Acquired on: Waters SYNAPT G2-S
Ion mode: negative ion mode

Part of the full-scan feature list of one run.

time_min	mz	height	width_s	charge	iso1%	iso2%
12.83	548.9935	3.3e3	23	-	-	-
12.83	468.9647	3.3e3	17	-	-	-
12.87	282.9931	9.0e3	25	-	-	-
12.87	390.9964	7.3e3	27	-	-	-
12.87	251.0505	6.9e3	36	-	-	-
12.87	337.0203	6.1e3	23	-	-	-
12.87	474.9719	4.6e3	46	-	-	-
12.87	219.0990	4.2e3	11	-	-	-
12.87	299.9194	3.9e3	51	-	-	-
12.87	466.3060	3.5e3	21	-	-	-
12.87	260.9805	3.1e3	21	-	-	-
12.90	265.8715	4.5e3	17	-	-	-
12.90	423.1607	4.4e3	29	-	-	-
12.90	196.0265	3.8e3	19	-	-	-
12.90	264.9321	3.3e3	18	-	-	-
12.90	336.2283	2.9e3	54	-	-	-
12.90	174.9318	2.9e3	71	-	-	-
12.90	356.1585	2.5e3	17	-	-	-
12.93	265.8768	5.1e3	42	-	-	-
12.93	137.0274	4.5e3	30	-	-	-
12.93	211.0087	4.1e3	25	-	-	-
12.93	450.9829	4.0e3	15	-	-	-
12.93	184.0162	3.8e3	32	-	-	-
12.93	365.0609	3.8e3	24	-	-	-
12.93	472.9875	3.7e3	19	-	-	-
12.93	288.0109	3.3e3	15	-	-	-
12.93	542.9888	3.2e3	23	-	-	-
12.93	550.9831	2.9e3	13	-	-	-
12.93	145.0487	2.8e3	23	-	-	-
12.98	280.9810	1.1e4	55	-	-	-
12.98	218.9886	1.1e4	26	-	-	-
12.98	268.9863	7.5e3	25	-	-	-
12.98	229.9482	6.4e3	38	-	-	-
12.98	225.0582	4.0e3	15	-	-	-
12.98	299.1477	3.5e3	29	-	-	-
12.98	168.0310	3.5e3	17	-	-	-
12.98	285.9820	3.3e3	13	-	-	-
12.98	245.0162	3.3e3	23	-	-	-
12.98	452.9936	2.8e3	17	-	-	-
12.98	412.8609	2.7e3	19	-	-	-
13.01	194.9198	4.9e3	15	-	-	-
13.01	185.0278	3.5e3	36	-	-	-
13.01	311.0226	3.3e3	28	-	-	-
13.01	532.9903	3.1e3	33	-	-	-
13.01	586.9878	3.0e3	34	-	-	-
13.01	187.0430	2.8e3	21	-	-	-
13.05	286.9842	9.3e3	21	-	-	-
13.05	251.0478	8.1e3	14	-	-	-
13.05	518.9892	4.6e3	16	-	-	-
13.05	349.1055	3.0e3	23	-	-	-
13.08	202.9825	7.4e3	31	-	-	-
13.08	381.1668	6.0e3	33	-	-	-
13.08	495.0444	4.6e3	21	-	-	-
13.08	326.0425	4.0e3	21	-	-	-
13.08	178.9945	3.8e3	38	-	-	-
13.08	412.9860	3.7e3	12	-	-	-
13.08	354.2162	3.7e3	29	-	-	-
13.08	466.9864	3.5e3	10	-	-	-
13.08	179.0366	3.2e3	12	-	-	-
13.08	431.1845	3.0e3	14	-	-	-
13.08	344.8809	2.8e3	16	-	-	-
13.08	216.0082	2.7e3	16	-	-	-
13.11	258.9801	6.2e3	19	-	-	-
13.11	188.9452	6.0e3	78	-	-	-
13.11	208.9835	4.9e3	46	-	-	-
13.11	319.9792	4.8e3	42	-	-	-
13.11	351.0419	4.7e3	35	-	-	-
13.11	396.8862	4.5e3	23	-	-	-
13.11	304.0762	4.4e3	40	-	-	-
13.11	223.0986	3.6e3	25	-	-	-
13.11	390.0463	3.3e3	15	-	-	-
13.11	572.9912	3.0e3	15	-	-	-
13.15	244.9752	8.2e3	31	-	-	-
13.15	235.0984	6.7e3	56	-	-	-
13.15	318.9778	5.7e3	38	-	-	-
13.15	380.9749	4.7e3	19	-	-	-
13.15	209.0184	4.4e3	29	-	-	-
13.15	381.2468	3.3e3	21	-	-	-
13.15	530.9749	3.2e3	15	-	-	-
13.15	115.9499	2.4e3	23	-	-	-
13.18	211.0047	3.7e3	19	-	-	-
13.18	416.9732	3.2e3	21	-	-	-
13.18	168.0274	3.1e3	21	-	-	-
13.18	554.9899	3.0e3	16	-	-	-
13.18	303.1985	2.5e3	23	-	-	-
13.22	218.0036	7.2e3	48	-	-	-
13.22	260.9173	4.1e3	29	-	-	-
13.22	402.9735	3.8e3	27	-	-	-
13.22	132.9228	3.1e3	108	-	-	-
13.22	520.9944	3.0e3	15	-	-	-
13.22	307.1480	2.5e3	17	-	-	-
13.25	282.9915	9.0e3	15	-	-	-
13.25	172.9503	5.6e3	13	-	-	-
13.25	203.0291	4.0e3	19	-	-	-
13.25	300.9947	3.9e3	13	-	-	-
13.25	384.1908	3.1e3	36	-	-	-
13.25	621.0086	2.5e3	17	-	-	-
13.28	114.9481	2.3e4	149	-	-	-
13.28	328.9054	6.3e3	38	-	-	-
13.28	234.9822	3.9e3	21	-	-	-
